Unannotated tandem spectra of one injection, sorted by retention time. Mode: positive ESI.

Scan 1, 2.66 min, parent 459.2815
m/z 70.0656 | 16; 71.0697 | 5; 98.0584 | 8; 120.0897 | 5; 126.0569 | 8; 167.0973 | 7; 169.1322 | 45; 170.1337 | 3; 195.1263 | 4; 197.1305 | 30; 198.1327 | 3; 202.0673 | 4; 203.0925 | 4; 213.1326 | 3; 229.1002 | 4; 233.1312 | 3; 243.0939 | 4; 244.1277 | 4; 245.1154 | 4; 252.1303 | 4; 263.1420 | 100; 264.1438 | 22; 265.1475 | 6; 269.1270 | 3; 294.1375 | 4; 294.1983 | 5; 322.1609 | 5; 340.1727 | 4; 341.1844 | 3; 358.1555 | 3; 360.1932 | 85; 361.1960 | 25; 362.1927 | 4; 364.2183 | 20; 365.2225 | 4; 387.1888 | 3

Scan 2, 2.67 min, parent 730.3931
m/z 70.0654 | 3; 147.1153 | 11; 215.0887 | 3; 217.1356 | 17; 226.1585 | 13; 243.0825 | 4; 244.1682 | 100; 245.1661 | 9; 340.1312 | 18; 391.2409 | 3; 459.2096 | 3; 488.2897 | 15; 489.2893 | 4

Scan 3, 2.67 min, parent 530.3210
m/z 70.0678 | 5; 120.0833 | 16; 121.0796 | 5; 127.0890 | 11; 155.0058 | 4; 155.0833 | 26; 217.1359 | 17; 218.1284 | 4; 225.1523 | 3; 229.1565 | 100; 230.1613 | 11; 233.1020 | 3; 242.9349 | 4; 245.1315 | 11; 263.1482 | 3; 269.1624 | 3; 270.1422 | 7; 274.1677 | 4; 284.1414 | 5; 286.1769 | 19; 287.1805 | 4; 297.1430 | 4; 302.1490 | 7; 365.2103 | 4; 371.2033 | 4; 376.2306 | 3; 383.2315 | 27; 384.2384 | 5; 393.2187 | 4; 399.1905 | 3

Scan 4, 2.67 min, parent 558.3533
m/z 70.0666 | 8; 115.0548 | 3; 126.0597 | 4; 138.0545 | 3; 169.0961 | 4; 171.1458 | 6; 195.1220 | 4; 197.1327 | 3; 199.1415 | 8; 202.1308 | 4; 213.0906 | 12; 217.1338 | 6; 226.1289 | 4; 229.1529 | 12; 241.0807 | 3; 244.1325 | 4; 245.1254 | 3; 247.1176 | 8; 251.0687 | 4; 252.1100 | 4; 263.0523 | 5; 263.1410 | 98; 264.1416 | 19; 310.3840 | 3; 316.1827 | 3; 320.1961 | 4; 324.2234 | 3; 326.2179 | 5; 328.2115 | 4; 360.1929 | 100; 361.1960 | 18; 374.1318 | 4; 435.2370 | 3; 444.4605 | 4; 482.0838 | 4; 553.2312 | 4

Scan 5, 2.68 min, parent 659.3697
m/z 71.0697 | 5; 110.0714 | 5; 116.0757 | 4; 126.0530 | 3; 141.1066 | 7; 169.0989 | 35; 183.1158 | 12; 199.1057 | 16; 217.1329 | 12; 227.1041 | 37; 229.1234 | 18; 230.1143 | 5; 231.1404 | 3; 244.1285 | 7; 245.1303 | 15; 247.1224 | 6; 257.1343 | 4; 266.1448 | 4; 281.0083 | 5; 298.1501 | 7; 302.1521 | 4; 316.1679 | 19; 317.1350 | 4; 326.2077 | 12; 339.1038 | 4; 343.7879 | 4; 344.1867 | 100; 345.1894 | 19; 374.1685 | 12; 413.2258 | 8; 491.2549 | 11; 492.2459 | 9; 514.2739 | 3; 552.2386 | 4; 571.2915 | 4; 588.3087 | 5

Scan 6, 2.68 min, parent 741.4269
m/z 121.0796 | 7; 155.0876 | 19; 173.1231 | 6; 183.1526 | 31; 211.1501 | 6; 213.0881 | 16; 217.1367 | 24; 218.1400 | 7; 219.0729 | 6; 229.1467 | 10; 230.1160 | 100; 231.1172 | 12; 240.1706 | 12; 245.1299 | 13; 252.1383 | 9; 253.1389 | 9; 284.1410 | 11; 285.1985 | 7; 302.1532 | 11; 303.1534 | 12; 337.2207 | 30; 343.2006 | 7; 358.2161 | 9; 365.2229 | 28; 394.2062 | 6; 399.2082 | 8; 440.2446 | 9; 441.2547 | 8; 484.2998 | 32; 494.2604 | 9; 497.2658 | 9; 512.2877 | 41; 513.2869 | 11; 594.3338 | 9; 703.3679 | 9; 724.3644 | 12

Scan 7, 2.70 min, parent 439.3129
m/z 70.0670 | 6; 86.0984 | 12; 116.0730 | 11; 126.0553 | 4; 183.1507 | 100; 184.1545 | 10; 211.1467 | 89; 212.1486 | 15; 229.1562 | 21; 324.2286 | 7; 326.2073 | 13

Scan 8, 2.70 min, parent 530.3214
m/z 70.0671 | 4; 120.0849 | 8; 127.0868 | 16; 155.0804 | 21; 183.1504 | 5; 217.1350 | 10; 229.1564 | 100; 230.1618 | 10; 245.1359 | 4; 252.1404 | 3; 284.1380 | 8; 286.1754 | 14; 287.1828 | 3; 302.1568 | 7; 337.2252 | 5; 383.2305 | 21; 393.2130 | 4

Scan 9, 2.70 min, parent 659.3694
m/z 70.0660 | 5; 120.0796 | 7; 141.1045 | 14; 169.0983 | 27; 199.1094 | 20; 217.1370 | 6; 227.1053 | 28; 228.1059 | 7; 229.1178 | 9; 245.1282 | 6; 247.1337 | 4; 298.1626 | 7; 316.1636 | 7; 326.1763 | 4; 344.1844 | 100; 345.1863 | 20; 374.1675 | 4; 413.2233 | 6; 491.2502 | 11; 588.3080 | 3

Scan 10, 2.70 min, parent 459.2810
m/z 70.0639 | 13; 126.0601 | 4; 150.1249 | 4; 168.0699 | 5; 169.1331 | 31; 170.0672 | 5; 170.1337 | 8; 174.0552 | 4; 176.0707 | 4; 178.0553 | 5; 195.1127 | 7; 197.1278 | 20; 198.1452 | 4; 203.1015 | 4; 216.1113 | 4; 217.1244 | 5; 222.0262 | 4; 227.0883 | 6; 237.1089 | 4; 245.1553 | 6; 260.1582 | 5; 263.1420 | 100; 264.1431 | 27; 265.1527 | 5; 270.1946 | 5; 271.0124 | 4; 271.2013 | 5; 309.0939 | 5; 318.2140 | 4; 325.2111 | 4; 343.1523 | 5; 360.1909 | 77; 361.2030 | 13; 365.2103 | 5; 385.2472 | 6; 414.2730 | 5

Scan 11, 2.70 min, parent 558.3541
m/z 171.1521 | 11; 197.1216 | 5; 199.1410 | 5; 263.1422 | 100; 264.1456 | 20; 326.2138 | 6; 360.1945 | 100; 361.1947 | 18; 362.2034 | 4

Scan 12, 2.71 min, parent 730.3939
m/z 70.0632 | 6; 97.0662 | 6; 116.0894 | 6; 188.0753 | 5; 194.1195 | 5; 200.1781 | 4; 201.1171 | 7; 202.0582 | 5; 209.1250 | 6; 217.1341 | 21; 218.1363 | 6; 227.1556 | 8; 229.1622 | 6; 239.0956 | 5; 243.0839 | 5; 244.1690 | 100; 245.1459 | 7; 246.1395 | 7; 248.1283 | 6; 261.1358 | 5; 263.1275 | 6; 279.1415 | 5; 308.1869 | 6; 312.1414 | 10; 340.1316 | 6; 391.2378 | 4; 405.2159 | 5; 440.2545 | 8; 461.2654 | 6; 488.2977 | 9; 489.2051 | 6; 498.2123 | 5; 500.2631 | 6; 504.2342 | 5; 582.2668 | 6; 639.8221 | 6

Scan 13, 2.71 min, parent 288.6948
m/z 70.0685 | 5; 84.0817 | 7; 86.1000 | 18; 101.0240 | 10; 110.0734 | 100; 116.0732 | 46; 118.0687 | 5; 127.0855 | 7; 137.0901 | 7; 151.1223 | 8; 155.0931 | 5; 168.1608 | 9; 178.1352 | 76; 179.1329 | 12; 181.1169 | 6; 183.1518 | 9; 184.1624 | 7; 186.1311 | 7; 187.0802 | 8; 189.0994 | 6; 199.1244 | 5; 203.0833 | 7; 205.1505 | 5; 206.1351 | 7; 223.1550 | 70; 224.1583 | 13; 233.1409 | 5; 235.1305 | 9; 242.1507 | 5; 247.1353 | 5; 251.1556 | 16; 252.1404 | 9; 253.1332 | 7; 263.1378 | 11

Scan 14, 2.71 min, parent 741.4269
m/z 70.0644 | 10; 115.0890 | 6; 120.0803 | 8; 127.0855 | 6; 155.0839 | 20; 156.0869 | 6; 165.0610 | 8; 183.1509 | 26; 188.1419 | 7; 211.1473 | 9; 213.0936 | 9; 217.1339 | 27; 218.1351 | 8; 230.1166 | 100; 231.1186 | 21; 240.1687 | 11; 244.1247 | 6; 245.1304 | 13; 252.1361 | 13; 268.1740 | 7; 285.1929 | 18; 302.1443 | 12; 337.2229 | 54; 338.2205 | 10; 360.1941 | 6; 365.2195 | 47; 366.2218 | 9; 371.1999 | 6; 440.2558 | 12; 484.2923 | 58; 485.2912 | 18; 497.2761 | 10; 512.2861 | 78; 513.2837 | 22; 594.3228 | 18; 724.3617 | 7

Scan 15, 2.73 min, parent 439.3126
m/z 70.0667 | 10; 86.0967 | 12; 98.0577 | 3; 116.0718 | 7; 117.0734 | 3; 183.1499 | 100; 184.1529 | 7; 211.1454 | 97; 212.1494 | 12; 229.1564 | 33; 230.1580 | 4; 296.2315 | 3; 324.2285 | 7; 326.2075 | 22; 327.2168 | 4

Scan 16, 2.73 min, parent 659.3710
m/z 120.0827 | 7; 141.1045 | 11; 169.0988 | 25; 199.1095 | 12; 217.1346 | 8; 227.1038 | 24; 229.1211 | 10; 245.1280 | 7; 247.1320 | 6; 298.1552 | 4; 316.1654 | 10; 326.1720 | 4; 344.1836 | 100; 345.1852 | 11; 413.2213 | 4; 491.2466 | 8

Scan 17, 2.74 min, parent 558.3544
m/z 70.0683 | 4; 171.1522 | 7; 195.1151 | 4; 199.1439 | 6; 263.1411 | 88; 264.1441 | 17; 360.1936 | 100; 361.1955 | 17; 362.1990 | 4

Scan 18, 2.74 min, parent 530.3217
m/z 70.0647 | 11; 120.0832 | 9; 126.0600 | 3; 127.0885 | 18; 155.0818 | 31; 156.0868 | 6; 183.1488 | 7; 185.0976 | 3; 215.1471 | 4; 217.1358 | 23; 227.1192 | 5; 229.1557 | 100; 230.1579 | 15; 240.1752 | 3; 245.1260 | 15; 246.1310 | 4; 269.1490 | 9; 276.1675 | 4; 284.1407 | 6; 285.1367 | 3; 286.1803 | 23; 293.1459 | 3; 302.1531 | 6; 303.1609 | 5; 337.2316 | 3; 371.2106 | 5; 376.2243 | 5; 383.2267 | 25; 384.2275 | 7; 393.2100 | 10; 394.2028 | 3; 399.2007 | 4; 417.2682 | 3; 484.3012 | 4

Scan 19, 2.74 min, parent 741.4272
m/z 120.0829 | 6; 155.0836 | 16; 172.1096 | 6; 183.0826 | 5; 183.1579 | 8; 184.1530 | 5; 188.1425 | 5; 211.1456 | 7; 213.0952 | 10; 217.1383 | 20; 229.1579 | 11; 230.1154 | 100; 231.1183 | 16; 240.1693 | 10; 245.1304 | 24; 252.1363 | 13; 269.1643 | 5; 274.1587 | 11; 302.1523 | 15; 337.2247 | 51; 338.2347 | 11; 343.1938 | 5; 358.2194 | 5; 365.2201 | 19; 371.2213 | 6; 434.2797 | 6; 440.2476 | 7; 480.2518 | 10; 484.2952 | 22; 485.3020 | 20; 486.2769 | 6; 512.2841 | 56; 513.3009 | 18; 514.2946 | 10; 594.3184 | 16; 627.3456 | 6

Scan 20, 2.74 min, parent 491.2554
m/z 70.0665 | 9; 104.0556 | 24; 105.0544 | 7; 116.0747 | 30; 120.0866 | 28; 141.1040 | 7; 181.1016 | 32; 193.0753 | 6; 200.9633 | 8; 201.1067 | 51; 202.1015 | 7; 203.0990 | 11; 217.1349 | 100; 218.1345 | 13; 219.1401 | 10; 229.1046 | 37; 232.0908 | 7; 236.1674 | 9; 245.1306 | 59; 246.1293 | 10; 258.0445 | 8; 263.1419 | 35; 264.1444 | 17; 269.8802 | 7; 300.1829 | 9; 307.1023 | 7; 328.1689 | 15; 358.1743 | 9; 360.1920 | 19; 361.1879 | 13; 376.1706 | 61; 377.1660 | 11; 378.1667 | 11; 380.2093 | 7; 456.8132 | 7; 458.2311 | 9

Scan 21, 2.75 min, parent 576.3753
m/z 110.0758 | 26; 116.0687 | 18; 146.0990 | 6; 157.0678 | 5; 159.0687 | 6; 178.1372 | 37; 179.1370 | 6; 183.1521 | 32; 185.1583 | 6; 206.1240 | 6; 211.1469 | 92; 212.1544 | 7; 221.1247 | 7; 223.1577 | 100; 224.1539 | 26; 229.1579 | 18; 234.1266 | 21; 246.1341 | 6; 251.1527 | 76; 252.1550 | 10; 274.2009 | 6; 307.2028 | 8; 318.1803 | 5; 319.2252 | 13; 324.2194 | 13; 326.2102 | 33; 330.2070 | 5; 344.1859 | 7; 371.1661 | 6; 398.1895 | 6; 434.2531 | 6; 439.2850 | 10; 443.0771 | 6; 444.1511 | 7; 461.2879 | 14; 491.2369 | 8

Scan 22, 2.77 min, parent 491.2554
m/z 70.0631 | 9; 104.0549 | 26; 105.0674 | 8; 116.0722 | 36; 120.0826 | 36; 146.0989 | 8; 153.1069 | 9; 173.1144 | 8; 181.0979 | 33; 182.1093 | 8; 183.1616 | 8; 199.1046 | 9; 201.1061 | 47; 202.1182 | 8; 203.1012 | 8; 217.1349 | 100; 218.1327 | 18; 229.1030 | 46; 230.1043 | 7; 244.1239 | 9; 245.1307 | 36; 246.1375 | 9; 254.1292 | 21; 263.1394 | 49; 285.9659 | 7; 328.1692 | 28; 329.1768 | 19; 330.1528 | 7; 331.1688 | 9; 358.1613 | 22; 360.1763 | 8; 376.1691 | 57; 377.1730 | 23; 393.2191 | 9; 443.2280 | 14; 485.6723 | 7

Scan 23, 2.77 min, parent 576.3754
m/z 70.0684 | 6; 110.0733 | 19; 116.0755 | 13; 125.8668 | 6; 176.1128 | 8; 178.1370 | 19; 183.1513 | 79; 186.0526 | 6; 206.1340 | 5; 211.1436 | 84; 212.1488 | 17; 217.0865 | 5; 223.1537 | 100; 224.1622 | 5; 225.1615 | 6; 225.7549 | 5; 229.1545 | 23; 233.1405 | 6; 251.1550 | 69; 252.1548 | 9; 255.1753 | 5; 276.9411 | 5; 291.1521 | 6; 325.2222 | 6; 326.2094 | 44; 348.1872 | 6; 356.1674 | 5; 361.1649 | 5; 363.2027 | 6; 433.2997 | 9; 434.2927 | 6; 439.2967 | 12; 461.2913 | 11; 462.2877 | 8; 472.6829 | 8; 484.3248 | 6

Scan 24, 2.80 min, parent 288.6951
m/z 70.0664 | 8; 71.0696 | 5; 81.0486 | 8; 82.0543 | 4; 83.0619 | 10; 86.0943 | 8; 94.0567 | 5; 95.0623 | 15; 100.0461 | 5; 107.0588 | 5; 110.0728 | 100; 111.0698 | 5; 116.0735 | 20; 117.0750 | 8; 136.0916 | 5; 143.0945 | 6; 149.1111 | 6; 151.0708 | 4; 172.0760 | 4; 175.0822 | 4; 178.1374 | 44; 179.1396 | 5; 181.1080 | 8; 183.1538 | 10; 203.1102 | 6; 205.1227 | 4; 206.1260 | 6; 223.1591 | 60; 224.1489 | 6; 234.1263 | 7; 242.0510 | 4; 245.1049 | 4; 251.1573 | 17; 254.1580 | 4; 270.1731 | 5; 286.1813 | 4

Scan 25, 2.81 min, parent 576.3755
m/z 70.0655 | 6; 110.0737 | 11; 116.0701 | 22; 138.0680 | 8; 178.1356 | 18; 179.1402 | 6; 183.1508 | 42; 207.1451 | 6; 211.1456 | 100; 212.1456 | 7; 222.1017 | 5; 223.1599 | 74; 224.1678 | 16; 229.1627 | 5; 230.1622 | 7; 234.1342 | 6; 234.7685 | 8; 245.1324 | 10; 251.1519 | 98; 252.1486 | 16; 253.1530 | 5; 319.2320 | 6; 320.1955 | 5; 324.2317 | 14; 326.2080 | 48; 327.2097 | 5; 332.2018 | 5; 341.6666 | 9; 377.2318 | 6; 387.6522 | 5; 392.2336 | 10; 398.0746 | 8; 433.3058 | 6; 439.2878 | 10; 461.2857 | 10; 469.1003 | 6

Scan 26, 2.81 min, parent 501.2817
m/z 70.0684 | 22; 83.0619 | 11; 116.0755 | 10; 120.0785 | 10; 127.0925 | 12; 136.0768 | 39; 152.0833 | 13; 155.0855 | 20; 183.1526 | 28; 184.0723 | 14; 185.0959 | 11; 186.1134 | 11; 199.0970 | 19; 201.1800 | 11; 213.0921 | 37; 216.1015 | 13; 225.1113 | 10; 229.0959 | 18; 230.1163 | 100; 231.1140 | 12; 232.1324 | 12; 233.1214 | 31; 240.1793 | 18; 245.1385 | 12; 252.1325 | 11; 261.1294 | 24; 293.0801 | 11; 301.1931 | 10; 329.1881 | 10; 337.2259 | 23; 362.1772 | 9; 365.2096 | 11; 380.1964 | 10; 399.1945 | 9; 401.6944 | 14; 485.2709 | 10

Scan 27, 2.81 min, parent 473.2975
m/z 70.0684 | 5; 86.0981 | 4; 102.0579 | 7; 120.0847 | 10; 126.0555 | 6; 169.1372 | 5; 181.1471 | 5; 183.1501 | 28; 184.0928 | 5; 215.0894 | 5; 217.1377 | 18; 218.1395 | 5; 229.1562 | 100; 230.1613 | 27; 233.0431 | 5; 245.1292 | 15; 246.1172 | 6; 247.0530 | 23; 248.0531 | 15; 250.1802 | 5; 253.1023 | 4; 263.1454 | 16; 264.1446 | 3; 293.1892 | 4; 305.1280 | 5; 308.1080 | 7; 316.8397 | 3; 350.0946 | 5; 367.0268 | 6; 376.2298 | 4; 410.6864 | 5; 436.2073 | 5; 437.1396 | 5; 451.1089 | 8

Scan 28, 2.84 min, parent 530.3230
m/z 70.0685 | 3; 120.0849 | 7; 127.0895 | 14; 155.0824 | 24; 183.1500 | 4; 217.1336 | 8; 229.1562 | 100; 230.1591 | 9; 245.1311 | 5; 284.1402 | 3; 286.1783 | 7; 302.1528 | 5; 383.2303 | 9

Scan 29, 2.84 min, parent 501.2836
m/z 70.0680 | 15; 120.0811 | 11; 127.0880 | 7; 136.0811 | 12; 155.0803 | 36; 172.1060 | 7; 183.1503 | 33; 184.0719 | 15; 204.1384 | 9; 205.1410 | 7; 213.0870 | 34; 217.1347 | 26; 229.1027 | 23; 230.1140 | 100; 231.1181 | 12; 233.1266 | 20; 234.1318 | 9; 240.1683 | 18; 245.1307 | 15; 252.1373 | 12; 253.1364 | 7; 261.1256 | 17; 269.1624 | 9; 301.1884 | 14; 302.1604 | 12; 318.1440 | 9; 329.1856 | 13; 337.2258 | 37; 338.2195 | 13; 365.2183 | 13; 387.2058 | 10; 390.1812 | 15; 399.2133 | 8; 408.1867 | 9; 415.1991 | 8; 484.2938 | 8

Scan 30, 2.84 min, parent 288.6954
m/z 70.0663 | 6; 81.0700 | 3; 86.0949 | 5; 95.0598 | 15; 102.0966 | 3; 110.0722 | 100; 111.0765 | 7; 112.0797 | 4; 116.0704 | 12; 121.0373 | 4; 123.0510 | 3; 135.0749 | 4; 138.0678 | 4; 159.0672 | 3; 162.1080 | 3; 167.0631 | 5; 167.1455 | 3; 175.0654 | 4; 178.1327 | 50; 194.1192 | 3; 194.1902 | 3; 206.1344 | 6; 207.1268 | 3; 219.1669 | 3; 223.1561 | 62; 224.1574 | 13; 233.1438 | 5; 251.1516 | 25; 252.1400 | 4

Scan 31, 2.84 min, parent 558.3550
m/z 70.0669 | 4; 171.1496 | 9; 195.1138 | 5; 197.1326 | 4; 199.1465 | 4; 232.1100 | 3; 263.1401 | 90; 264.1431 | 18; 360.1910 | 100; 361.1959 | 15; 511.5304 | 4

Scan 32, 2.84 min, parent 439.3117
m/z 70.0631 | 8; 102.0901 | 7; 110.0979 | 10; 120.0855 | 9; 126.0484 | 9; 129.1013 | 7; 136.0799 | 7; 138.0767 | 7; 155.0770 | 10; 168.1688 | 7; 169.1622 | 7; 183.1504 | 42; 184.1538 | 10; 211.1441 | 20; 217.1387 | 11; 226.1602 | 13; 227.1552 | 8; 229.1542 | 100; 230.1566 | 14; 241.1199 | 9; 244.1344 | 8; 245.1202 | 9; 262.1148 | 7; 276.1249 | 7; 284.6846 | 9; 293.1784 | 7; 305.1170 | 7; 308.1976 | 8; 311.1588 | 7; 314.0776 | 7; 325.2221 | 7; 326.2122 | 77; 327.2136 | 19; 346.1821 | 9; 389.2100 | 9; 399.1946 | 7

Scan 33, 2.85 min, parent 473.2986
m/z 70.0684 | 16; 86.0981 | 8; 123.1218 | 7; 136.0768 | 6; 166.0924 | 5; 183.1451 | 12; 210.1373 | 5; 215.1282 | 7; 217.1379 | 35; 218.1441 | 5; 225.1328 | 5; 227.0976 | 6; 229.1573 | 100; 230.1595 | 12; 231.1608 | 9; 245.1363 | 9; 246.0677 | 5; 247.0510 | 27; 248.0767 | 7; 263.1374 | 7; 264.1413 | 6; 287.8119 | 4; 290.1957 | 6; 302.1516 | 5; 306.9121 | 5; 307.1355 | 6; 317.1803 | 5; 360.1964 | 6; 361.1890 | 9; 376.2176 | 9; 414.1297 | 5; 440.1969 | 9

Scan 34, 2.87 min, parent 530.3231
m/z 70.0677 | 5; 120.0832 | 6; 127.0895 | 19; 155.0829 | 27; 217.1381 | 3; 229.1581 | 100; 230.1585 | 9; 274.1571 | 4; 284.1423 | 6

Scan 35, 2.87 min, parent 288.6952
m/z 70.0637 | 5; 82.0543 | 4; 83.0620 | 9; 86.0922 | 5; 93.0513 | 4; 95.0608 | 9; 107.0629 | 5; 110.0735 | 100; 111.0727 | 14; 116.0726 | 19; 117.0734 | 5; 136.0843 | 6; 138.0658 | 5; 139.0672 | 7; 145.0573 | 4; 155.0850 | 5; 159.0604 | 6; 164.0779 | 5; 178.1364 | 71; 179.1454 | 17; 181.1129 | 10; 183.1429 | 4; 192.1440 | 4; 194.1240 | 4; 195.1508 | 6; 206.1321 | 4; 207.1322 | 4; 212.1564 | 6; 223.1546 | 74; 224.1601 | 10; 225.0564 | 4; 234.1358 | 4; 245.1251 | 4; 251.1544 | 17; 252.1502 | 14; 281.7456 | 6

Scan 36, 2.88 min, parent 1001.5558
m/z 155.0828 | 27; 183.1527 | 32; 206.1557 | 9; 217.1366 | 16; 224.1426 | 9; 229.1557 | 19; 230.1157 | 57; 233.1305 | 13; 240.1693 | 20; 252.1362 | 26; 261.1273 | 30; 269.1681 | 10; 301.1935 | 9; 329.1853 | 13; 337.2243 | 100; 338.2267 | 24; 365.2216 | 67; 366.2177 | 17; 390.1727 | 10; 392.1865 | 11; 408.1958 | 12; 409.2051 | 17; 410.1999 | 9; 440.2466 | 9; 476.2593 | 9; 477.2556 | 12; 484.2893 | 11; 562.2715 | 14; 563.2752 | 11; 594.3252 | 84; 595.3252 | 17; 687.7312 | 11; 741.3901 | 16; 744.4039 | 18; 766.0285 | 11; 772.4051 | 16

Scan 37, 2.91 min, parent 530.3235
m/z 70.0665 | 5; 120.0834 | 4; 127.0891 | 16; 155.0835 | 33; 183.1509 | 4; 217.1327 | 4; 229.1570 | 100; 230.1586 | 10; 284.1418 | 5; 302.1510 | 6

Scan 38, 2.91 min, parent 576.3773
m/z 110.0729 | 17; 116.0703 | 11; 155.0850 | 5; 166.0595 | 4; 169.1373 | 4; 178.1381 | 15; 183.1511 | 43; 184.1493 | 4; 206.1245 | 8; 208.0452 | 5; 211.1476 | 72; 223.1577 | 100; 224.1598 | 17; 229.1592 | 22; 235.1008 | 8; 245.1350 | 8; 250.1199 | 8; 251.1538 | 49; 252.1487 | 5; 255.1753 | 4; 284.1364 | 4; 286.1779 | 4; 302.1612 | 4; 309.1383 | 4; 312.1941 | 4; 319.2076 | 4; 324.2389 | 6; 326.2077 | 31; 353.1186 | 4; 357.0943 | 4; 395.2313 | 4; 414.7007 | 4; 433.2838 | 10; 461.2905 | 4; 463.2930 | 4; 574.2626 | 5

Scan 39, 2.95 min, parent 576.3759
m/z 70.0630 | 8; 110.0734 | 31; 116.0686 | 7; 120.0924 | 7; 124.0641 | 7; 132.0767 | 7; 178.1350 | 11; 179.1452 | 6; 183.1468 | 45; 184.1552 | 18; 206.1254 | 10; 211.1450 | 78; 212.1593 | 7; 217.1239 | 7; 223.1575 | 100; 224.1565 | 8; 229.1551 | 32; 230.1524 | 9; 235.1397 | 7; 248.1377 | 8; 251.1525 | 75; 267.1224 | 8; 296.2419 | 8; 298.1429 | 7; 299.1232 | 7; 319.1241 | 6; 326.2079 | 30; 327.2158 | 9; 354.0291 | 8; 382.4241 | 9; 418.1657 | 7; 432.8710 | 13; 433.2886 | 8; 434.7307 | 9; 461.2833 | 16; 568.1104 | 6

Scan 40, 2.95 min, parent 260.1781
m/z 122.0701 | 26; 146.0626 | 21; 146.9938 | 18; 147.0694 | 79; 156.0308 | 18; 159.0694 | 72; 161.0465 | 18; 168.0778 | 16; 172.0759 | 28; 173.0891 | 20; 174.0463 | 15; 175.0631 | 100; 176.0656 | 28; 184.0755 | 38; 184.9846 | 18; 186.0959 | 39; 188.0661 | 44; 189.0781 | 24; 203.0919 | 23; 206.9157 | 17; 214.1195 | 16; 217.0957 | 32; 258.1505 | 19

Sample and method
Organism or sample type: Pseudomonas aeruginosa
Instrument: microTOF LC
Study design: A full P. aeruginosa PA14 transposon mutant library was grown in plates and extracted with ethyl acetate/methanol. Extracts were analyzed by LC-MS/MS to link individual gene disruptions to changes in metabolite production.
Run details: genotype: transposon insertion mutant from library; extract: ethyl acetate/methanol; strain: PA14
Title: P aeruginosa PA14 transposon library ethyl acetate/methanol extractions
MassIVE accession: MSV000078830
